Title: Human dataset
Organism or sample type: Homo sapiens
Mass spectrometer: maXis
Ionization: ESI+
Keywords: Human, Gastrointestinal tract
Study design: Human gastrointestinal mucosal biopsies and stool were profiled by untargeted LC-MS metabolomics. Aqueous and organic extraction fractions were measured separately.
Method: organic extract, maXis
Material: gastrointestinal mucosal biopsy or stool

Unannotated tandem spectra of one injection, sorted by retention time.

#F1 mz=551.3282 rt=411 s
<peaks>
[98.9771, 2%]
[155.0025, 3%]
[155.0570, 2%]
[156.0675, 2%]
[184.0650, 4%]
[185.0679, 2%]
[186.0767, 3%]
[293.2683, 3%]
[334.2898, 2%]
[367.3021, 12%]
[368.3015, 2%]
[425.1921, 2%]
[531.3586, 2%]
[551.3273, 100%]
</peaks>

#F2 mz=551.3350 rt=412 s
<peaks>
[111.0399, 3%]
[136.9309, 3%]
[184.0645, 12%]
[226.0774, 3%]
[287.1410, 3%]
[297.0518, 3%]
[339.2109, 4%]
[367.2659, 4%]
[367.3094, 8%]
[368.3155, 6%]
[379.1884, 3%]
[380.3107, 3%]
[462.2600, 3%]
[551.3334, 100%]
</peaks>

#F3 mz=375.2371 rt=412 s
<peaks>
[133.0557, 6%]
[157.0642, 6%]
[163.0093, 11%]
[191.1044, 7%]
[209.0400, 11%]
[211.0543, 7%]
[227.0516, 14%]
[245.0696, 11%]
[245.2163, 6%]
[257.1403, 6%]
[289.1297, 6%]
[313.1884, 8%]
[330.1059, 6%]
[375.2360, 100%]
</peaks>

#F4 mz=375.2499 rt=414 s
<peaks>
[155.0261, 6%]
[163.0141, 6%]
[180.1867, 6%]
[183.0331, 8%]
[184.0702, 9%]
[227.0575, 6%]
[245.0679, 12%]
[246.1233, 5%]
[247.8759, 4%]
[258.0905, 4%]
[262.2650, 5%]
[263.0791, 6%]
[281.8117, 5%]
[375.2509, 100%]
</peaks>

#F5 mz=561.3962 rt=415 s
<peaks>
[133.0650, 4%]
[140.9965, 4%]
[149.1285, 4%]
[173.0809, 6%]
[184.0720, 5%]
[218.1345, 4%]
[237.8767, 5%]
[265.1830, 4%]
[268.1663, 4%]
[318.0977, 4%]
[404.8151, 4%]
[433.2202, 4%]
[475.4379, 4%]
[561.3968, 100%]
</peaks>

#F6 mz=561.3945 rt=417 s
<peaks>
[164.9895, 9%]
[169.0896, 9%]
[174.0600, 9%]
[184.0562, 9%]
[218.1580, 9%]
[226.0793, 10%]
[301.1482, 10%]
[339.2155, 11%]
[367.2896, 14%]
[393.0162, 10%]
[417.3277, 10%]
[418.3474, 12%]
[490.1915, 9%]
[561.3947, 100%]
</peaks>

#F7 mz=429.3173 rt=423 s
<peaks>
[95.0847, 7%]
[147.0819, 9%]
[154.9963, 9%]
[160.0255, 7%]
[163.0200, 8%]
[169.0069, 7%]
[173.8476, 8%]
[187.0032, 7%]
[199.0061, 8%]
[215.0103, 11%]
[321.2072, 7%]
[322.2003, 7%]
[381.2830, 7%]
[429.3176, 100%]
</peaks>

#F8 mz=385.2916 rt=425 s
<peaks>
[97.9927, 10%]
[106.9921, 9%]
[114.0886, 9%]
[136.9310, 10%]
[154.9468, 9%]
[159.1115, 9%]
[181.0415, 9%]
[205.2002, 10%]
[321.2112, 18%]
[324.2141, 8%]
[337.1851, 10%]
[339.2166, 14%]
[357.2224, 19%]
[385.2924, 100%]
</peaks>

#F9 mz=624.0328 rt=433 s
<peaks>
[393.9698, 3%]
[475.9947, 3%]
[477.9876, 6%]
[540.0059, 13%]
[558.0163, 4%]
[622.0289, 100%]
</peaks>

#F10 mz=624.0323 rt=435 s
<peaks>
[393.9693, 3%]
[413.9752, 3%]
[455.9873, 3%]
[475.9922, 3%]
[477.9872, 6%]
[540.0049, 14%]
[558.0157, 4%]
[622.0284, 100%]
</peaks>

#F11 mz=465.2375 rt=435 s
<peaks>
[137.1311, 10%]
[184.0766, 10%]
[187.9341, 10%]
[227.0637, 9%]
[235.9033, 10%]
[254.1142, 10%]
[275.9693, 10%]
[299.1624, 12%]
[309.1303, 14%]
[375.7837, 9%]
[409.1702, 20%]
[410.1857, 13%]
[463.2971, 9%]
[465.2357, 100%]
</peaks>

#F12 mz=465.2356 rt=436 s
<peaks>
[114.9714, 13%]
[137.0008, 12%]
[145.0208, 13%]
[163.0141, 13%]
[175.0974, 13%]
[236.1353, 14%]
[258.8574, 13%]
[294.3182, 17%]
[311.1869, 13%]
[373.2717, 14%]
[409.1736, 15%]
[420.3018, 14%]
[463.2296, 23%]
[465.2366, 100%]
</peaks>

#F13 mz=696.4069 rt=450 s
<peaks>
[110.0297, 7%]
[153.0942, 7%]
[171.1047, 14%]
[184.0731, 25%]
[184.1223, 8%]
[240.1249, 7%]
[258.1372, 14%]
[270.1164, 7%]
[341.3012, 17%]
[342.3034, 8%]
[511.3976, 100%]
[512.4007, 32%]
[513.4060, 7%]
[569.0139, 7%]
</peaks>

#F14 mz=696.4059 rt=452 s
<peaks>
[125.0989, 17%]
[171.1026, 41%]
[184.0725, 40%]
[185.0741, 13%]
[189.1105, 22%]
[258.1313, 13%]
[278.9958, 13%]
[341.3041, 18%]
[361.2613, 12%]
[478.3174, 16%]
[504.3421, 16%]
[511.3990, 100%]
[512.3963, 35%]
[515.3801, 12%]
</peaks>

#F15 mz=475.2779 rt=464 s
<peaks>
[134.9838, 25%]
[161.0456, 11%]
[168.9734, 13%]
[177.0360, 13%]
[186.0179, 13%]
[203.1014, 12%]
[230.9441, 12%]
[258.0331, 13%]
[341.3038, 35%]
[342.3110, 11%]
[348.0588, 12%]
[374.9250, 12%]
[444.2534, 15%]
[475.2773, 100%]
</peaks>

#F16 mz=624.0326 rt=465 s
<peaks>
[393.9707, 4%]
[475.9922, 3%]
[477.9892, 6%]
[540.0059, 14%]
[558.0156, 6%]
[622.0290, 100%]
</peaks>

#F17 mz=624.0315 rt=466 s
<peaks>
[393.9703, 3%]
[475.9924, 3%]
[477.9879, 5%]
[540.0043, 13%]
[558.0171, 5%]
[622.0286, 100%]
</peaks>

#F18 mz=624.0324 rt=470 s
<peaks>
[393.9695, 4%]
[455.9848, 4%]
[475.9931, 3%]
[477.9880, 5%]
[540.0054, 13%]
[558.0155, 4%]
[622.0289, 100%]
[624.0324, 4%]
</peaks>

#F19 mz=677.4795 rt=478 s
<peaks>
[138.0544, 8%]
[160.8866, 8%]
[184.0722, 47%]
[217.0934, 9%]
[224.1109, 8%]
[229.1471, 11%]
[294.2183, 10%]
[351.1844, 9%]
[363.2852, 11%]
[380.2396, 8%]
[417.7830, 8%]
[441.0121, 9%]
[620.7657, 8%]
[677.4806, 100%]
</peaks>

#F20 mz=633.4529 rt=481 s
<peaks>
[97.0995, 7%]
[121.0322, 9%]
[184.0751, 9%]
[264.2698, 13%]
[304.2691, 8%]
[338.8130, 7%]
[371.2010, 9%]
[375.0945, 8%]
[391.1861, 7%]
[417.8241, 7%]
[469.8806, 8%]
[488.1211, 8%]
[494.3904, 7%]
[633.4537, 100%]
</peaks>

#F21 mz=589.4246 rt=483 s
<peaks>
[120.0784, 3%]
[144.0054, 4%]
[181.0256, 4%]
[181.0577, 4%]
[301.1538, 4%]
[304.2615, 7%]
[305.2390, 4%]
[305.2673, 5%]
[336.1766, 4%]
[384.1104, 5%]
[393.1505, 4%]
[494.2535, 4%]
[543.4150, 4%]
[589.4259, 100%]
</peaks>

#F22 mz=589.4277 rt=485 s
<peaks>
[97.0702, 8%]
[100.9866, 9%]
[135.1136, 9%]
[176.0193, 11%]
[227.0668, 8%]
[302.1473, 9%]
[304.2593, 10%]
[304.9456, 9%]
[305.3067, 12%]
[323.2841, 9%]
[363.1984, 9%]
[478.3263, 14%]
[504.3469, 10%]
[589.4277, 100%]
</peaks>

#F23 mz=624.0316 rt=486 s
<peaks>
[393.9699, 5%]
[413.9741, 3%]
[455.9856, 3%]
[475.9933, 3%]
[477.9882, 6%]
[540.0048, 15%]
[558.0170, 5%]
[622.0281, 100%]
</peaks>

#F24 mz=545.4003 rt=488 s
<peaks>
[107.0518, 7%]
[154.9420, 7%]
[184.0736, 7%]
[213.9798, 6%]
[276.8981, 6%]
[293.2204, 7%]
[318.2112, 6%]
[333.1438, 8%]
[339.2156, 7%]
[341.2982, 6%]
[355.2379, 9%]
[405.6795, 8%]
[426.8312, 8%]
[545.4020, 100%]
</peaks>

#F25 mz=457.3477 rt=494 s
<peaks>
[157.0174, 7%]
[219.2074, 6%]
[219.9467, 6%]
[227.9422, 6%]
[255.0753, 7%]
[259.0718, 6%]
[279.8198, 8%]
[282.0020, 6%]
[300.8564, 7%]
[317.1943, 7%]
[333.1763, 8%]
[342.3087, 8%]
[353.2625, 7%]
[457.3494, 100%]
</peaks>

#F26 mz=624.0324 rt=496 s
<peaks>
[393.9684, 3%]
[475.9911, 3%]
[477.9857, 4%]
[540.0052, 12%]
[558.0157, 4%]
[622.0286, 100%]
</peaks>

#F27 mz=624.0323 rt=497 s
<peaks>
[393.9716, 4%]
[475.9919, 3%]
[477.9884, 5%]
[540.0057, 13%]
[558.0155, 4%]
[622.0289, 100%]
</peaks>

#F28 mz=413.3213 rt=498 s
<peaks>
[110.1090, 7%]
[112.9577, 7%]
[124.9998, 13%]
[166.0602, 8%]
[167.1412, 8%]
[181.0175, 10%]
[184.0748, 16%]
[205.0722, 8%]
[307.0039, 7%]
[321.2052, 12%]
[325.2133, 9%]
[339.2243, 9%]
[360.1099, 9%]
[413.3223, 100%]
</peaks>

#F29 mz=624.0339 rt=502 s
<peaks>
[393.9691, 4%]
[477.9885, 6%]
[540.0046, 15%]
[558.0156, 5%]
[622.0291, 100%]
[624.0312, 4%]
</peaks>

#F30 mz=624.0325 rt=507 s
<peaks>
[413.9774, 4%]
[455.9882, 3%]
[475.9919, 3%]
[477.9878, 5%]
[540.0054, 13%]
[558.0151, 4%]
[622.0286, 100%]
[624.0325, 3%]
</peaks>

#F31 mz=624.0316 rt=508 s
<peaks>
[393.9706, 3%]
[455.9853, 4%]
[475.9935, 4%]
[477.9878, 7%]
[540.0054, 15%]
[558.0153, 4%]
[622.0286, 100%]
</peaks>

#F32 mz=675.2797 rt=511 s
<peaks>
[107.0870, 8%]
[161.1314, 8%]
[184.0721, 66%]
[184.1133, 7%]
[267.2297, 7%]
[278.1432, 8%]
[282.1857, 8%]
[307.1085, 9%]
[313.2713, 18%]
[351.2436, 8%]
[361.1519, 7%]
[409.1819, 8%]
[471.1300, 8%]
[675.2811, 100%]
</peaks>

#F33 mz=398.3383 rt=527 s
<peaks>
[98.9607, 26%]
[115.9604, 16%]
[151.0231, 16%]
[159.9771, 17%]
[184.0711, 100%]
[189.0039, 18%]
[204.9714, 15%]
[264.2667, 17%]
[321.2089, 27%]
[331.9496, 15%]
[334.1759, 17%]
[339.2238, 29%]
[351.1959, 20%]
[376.9613, 17%]
</peaks>

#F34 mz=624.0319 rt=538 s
<peaks>
[393.9689, 4%]
[455.9853, 4%]
[477.9894, 5%]
[540.0063, 16%]
[558.0144, 5%]
[622.0284, 100%]
</peaks>

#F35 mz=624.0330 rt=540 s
<peaks>
[393.9695, 5%]
[455.9872, 3%]
[475.9925, 4%]
[477.9887, 6%]
[540.0056, 14%]
[558.0139, 5%]
[622.0288, 100%]
</peaks>

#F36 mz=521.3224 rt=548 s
<peaks>
[159.0640, 9%]
[178.1142, 8%]
[179.0332, 8%]
[184.0730, 15%]
[248.0387, 9%]
[311.1520, 8%]
[319.1977, 10%]
[343.1994, 8%]
[377.2589, 9%]
[380.2632, 8%]
[405.1952, 9%]
[408.3342, 9%]
[463.4952, 10%]
[521.3228, 100%]
</peaks>

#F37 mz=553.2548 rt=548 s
<peaks>
[167.0179, 6%]
[170.1122, 6%]
[174.9923, 11%]
[184.0711, 10%]
[191.0068, 6%]
[301.2116, 6%]
[365.0304, 6%]
[365.1215, 6%]
[417.8199, 10%]
[419.1849, 6%]
[420.1815, 8%]
[435.2167, 6%]
[511.3460, 6%]
[553.2529, 100%]
</peaks>

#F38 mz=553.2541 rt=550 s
<peaks>
[142.9348, 13%]
[184.0711, 17%]
[185.0757, 10%]
[189.0039, 13%]
[198.9997, 13%]
[239.9783, 9%]
[244.1410, 9%]
[252.1189, 10%]
[349.2206, 10%]
[351.2480, 10%]
[426.3190, 14%]
[502.3378, 10%]
[504.3523, 10%]
[553.2557, 100%]
</peaks>

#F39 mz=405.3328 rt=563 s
<peaks>
[125.0020, 17%]
[177.0704, 4%]
[184.0721, 100%]
[185.0725, 5%]
[185.1297, 4%]
[207.0210, 5%]
[248.1388, 4%]
[264.2679, 49%]
[265.1314, 4%]
[265.2715, 13%]
[267.0834, 5%]
[334.1785, 4%]
[403.2448, 5%]
[405.3331, 21%]
</peaks>

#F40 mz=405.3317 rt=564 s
<peaks>
[110.1048, 9%]
[118.9701, 7%]
[124.9986, 19%]
[144.9826, 7%]
[159.1192, 11%]
[164.0742, 7%]
[166.0573, 9%]
[184.0730, 100%]
[185.0753, 18%]
[217.9790, 7%]
[264.2679, 53%]
[265.2668, 12%]
[289.1534, 7%]
[405.3308, 16%]
</peaks>

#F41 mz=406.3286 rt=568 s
<peaks>
[125.0001, 10%]
[142.9886, 5%]
[167.0346, 8%]
[174.9914, 5%]
[183.9660, 5%]
[184.0733, 100%]
[185.0732, 6%]
[216.9999, 5%]
[236.2150, 5%]
[264.2670, 64%]
[265.2726, 20%]
[360.3209, 9%]
[385.4048, 5%]
[406.3309, 9%]
</peaks>

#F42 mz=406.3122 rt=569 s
<peaks>
[124.9927, 33%]
[156.1306, 8%]
[184.0644, 100%]
[185.0710, 10%]
[198.7656, 8%]
[199.0188, 8%]
[207.1729, 9%]
[262.2411, 12%]
[264.2570, 97%]
[265.2649, 33%]
[279.1075, 8%]
[360.3073, 8%]
[361.3083, 11%]
[406.3125, 13%]
</peaks>

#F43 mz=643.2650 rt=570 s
<peaks>
[129.0570, 5%]
[147.1074, 4%]
[184.0636, 15%]
[199.0319, 4%]
[213.9183, 4%]
[274.0902, 4%]
[317.8723, 4%]
[332.2863, 7%]
[375.1529, 5%]
[398.7548, 4%]
[462.6510, 5%]
[547.3246, 4%]
[623.2993, 5%]
[643.2626, 100%]
</peaks>

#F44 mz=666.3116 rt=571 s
<peaks>
[163.9825, 7%]
[184.0549, 7%]
[209.0978, 7%]
[278.1878, 7%]
[290.1321, 6%]
[433.1155, 12%]
[565.2055, 6%]
[566.1973, 9%]
[621.2590, 100%]
[621.3864, 8%]
[621.9750, 35%]
[622.2636, 64%]
[622.9844, 7%]
[623.2624, 13%]
</peaks>

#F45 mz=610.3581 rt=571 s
<peaks>
[154.9968, 21%]
[173.0103, 23%]
[201.0062, 12%]
[248.9938, 12%]
[260.0283, 10%]
[282.2590, 12%]
[351.3323, 12%]
[425.3640, 100%]
[426.3668, 54%]
[427.3681, 11%]
[438.3569, 27%]
[453.6651, 12%]
[455.9669, 10%]
[561.0793, 11%]
</peaks>

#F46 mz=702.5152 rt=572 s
<peaks>
[121.0967, 17%]
[135.1107, 13%]
[184.0654, 92%]
[266.2727, 11%]
[279.2600, 16%]
[308.2789, 10%]
[313.2603, 12%]
[337.2627, 20%]
[339.2746, 100%]
[340.2804, 29%]
[364.2496, 19%]
[563.5110, 14%]
[564.5344, 10%]
[643.2668, 12%]
</peaks>

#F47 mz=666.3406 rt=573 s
<peaks>
[145.0968, 12%]
[184.0649, 33%]
[196.1350, 13%]
[245.0644, 10%]
[276.0879, 12%]
[341.1422, 11%]
[397.1143, 12%]
[507.3583, 11%]
[554.3565, 11%]
[621.2833, 78%]
[622.0034, 100%]
[622.2941, 23%]
[623.0023, 12%]
[623.2881, 11%]
</peaks>

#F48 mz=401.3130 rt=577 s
<peaks>
[95.0770, 32%]
[107.0764, 24%]
[157.0923, 22%]
[159.1051, 34%]
[163.1390, 24%]
[171.1027, 23%]
[173.1206, 22%]
[175.0998, 35%]
[184.0591, 36%]
[225.1463, 29%]
[322.1907, 26%]
[339.1979, 29%]
[383.3018, 24%]
[401.3110, 100%]
</peaks>

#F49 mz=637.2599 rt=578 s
<peaks>
[147.1046, 7%]
[184.0611, 4%]
[239.0313, 7%]
[336.9994, 38%]
[338.0015, 8%]
[393.0580, 48%]
[394.0617, 8%]
[469.0811, 8%]
[525.1428, 45%]
[526.1441, 13%]
[581.2017, 100%]
[582.2045, 42%]
[583.2084, 8%]
[637.2609, 34%]
</peaks>

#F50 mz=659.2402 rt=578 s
<peaks>
[162.0705, 2%]
[184.0615, 3%]
[308.2100, 2%]
[372.1796, 2%]
[387.2732, 2%]
[391.1340, 2%]
[418.2465, 2%]
[493.6541, 2%]
[582.1970, 2%]
[583.2407, 2%]
[584.2064, 2%]
[606.2692, 2%]
[639.2594, 2%]
[659.2407, 100%]
</peaks>

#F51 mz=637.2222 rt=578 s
<peaks>
[147.0967, 9%]
[239.0152, 7%]
[336.9800, 38%]
[337.9814, 4%]
[393.0353, 36%]
[394.0385, 6%]
[469.0554, 8%]
[525.1111, 41%]
[526.1146, 11%]
[581.1675, 100%]
[582.1691, 34%]
[583.1722, 9%]
[637.2216, 31%]
</peaks>

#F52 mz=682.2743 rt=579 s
<peaks>
[336.9777, 26%]
[337.9821, 9%]
[393.0344, 24%]
[394.0394, 12%]
[470.0598, 10%]
[525.1128, 16%]
[526.1116, 17%]
[527.1177, 13%]
[581.1667, 31%]
[582.1696, 100%]
[583.1730, 32%]
[637.2160, 22%]
[638.2234, 64%]
[639.2269, 25%]
</peaks>

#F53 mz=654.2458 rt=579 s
<peaks>
[239.0145, 3%]
[336.9791, 18%]
[337.9806, 4%]
[393.0352, 20%]
[394.0379, 3%]
[469.0542, 4%]
[525.1099, 26%]
[526.1143, 9%]
[581.1671, 100%]
[582.1702, 34%]
[583.1734, 7%]
[637.2222, 62%]
[638.2244, 20%]
[639.2280, 4%]
</peaks>

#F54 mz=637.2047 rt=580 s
<peaks>
[147.0931, 10%]
[239.0081, 6%]
[336.9703, 43%]
[337.9727, 5%]
[393.0235, 46%]
[394.0254, 7%]
[469.0411, 8%]
[525.0955, 36%]
[526.0975, 10%]
[581.1500, 100%]
[582.1523, 27%]
[583.1541, 5%]
[637.2031, 27%]
</peaks>

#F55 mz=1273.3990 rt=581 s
<peaks>
[525.0945, 3%]
[581.1487, 38%]
[582.1514, 13%]
[637.2024, 100%]
[638.2056, 36%]
[639.2070, 7%]
</peaks>

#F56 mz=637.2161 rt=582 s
<peaks>
[147.0948, 9%]
[239.0117, 6%]
[336.9758, 37%]
[337.9782, 4%]
[393.0298, 41%]
[394.0324, 6%]
[469.0493, 7%]
[525.1039, 37%]
[526.1070, 9%]
[581.1591, 100%]
[582.1618, 27%]
[583.1641, 5%]
[637.2133, 25%]
</peaks>

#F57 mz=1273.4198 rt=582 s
<peaks>
[393.0281, 4%]
[525.1008, 5%]
[581.1591, 43%]
[582.1585, 16%]
[637.2117, 100%]
[638.2153, 34%]
[639.2162, 11%]
</peaks>

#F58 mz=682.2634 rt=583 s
<peaks>
[239.0118, 11%]
[336.9737, 27%]
[393.0293, 27%]
[394.0339, 21%]
[395.0336, 12%]
[470.0496, 11%]
[525.1024, 33%]
[526.1061, 36%]
[581.1569, 38%]
[582.1606, 100%]
[583.1666, 57%]
[637.2126, 33%]
[638.2131, 54%]
[639.2177, 18%]
</peaks>

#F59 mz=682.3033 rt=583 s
<peaks>
[184.0552, 26%]
[337.9963, 21%]
[393.0513, 29%]
[394.0550, 23%]
[525.1318, 28%]
[526.1417, 25%]
[527.1387, 21%]
[581.1917, 77%]
[582.1915, 92%]
[583.1974, 36%]
[584.1959, 18%]
[637.2463, 52%]
[638.2490, 100%]
[639.2495, 34%]
</peaks>

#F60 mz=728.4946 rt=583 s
<peaks>
[133.0919, 11%]
[147.1025, 9%]
[154.9947, 9%]
[184.0576, 72%]
[293.1869, 12%]
[294.2907, 12%]
[308.2693, 12%]
[337.2450, 100%]
[338.2465, 13%]
[339.2595, 77%]
[340.2600, 11%]
[392.2566, 20%]
[587.4830, 21%]
[659.2281, 9%]
</peaks>
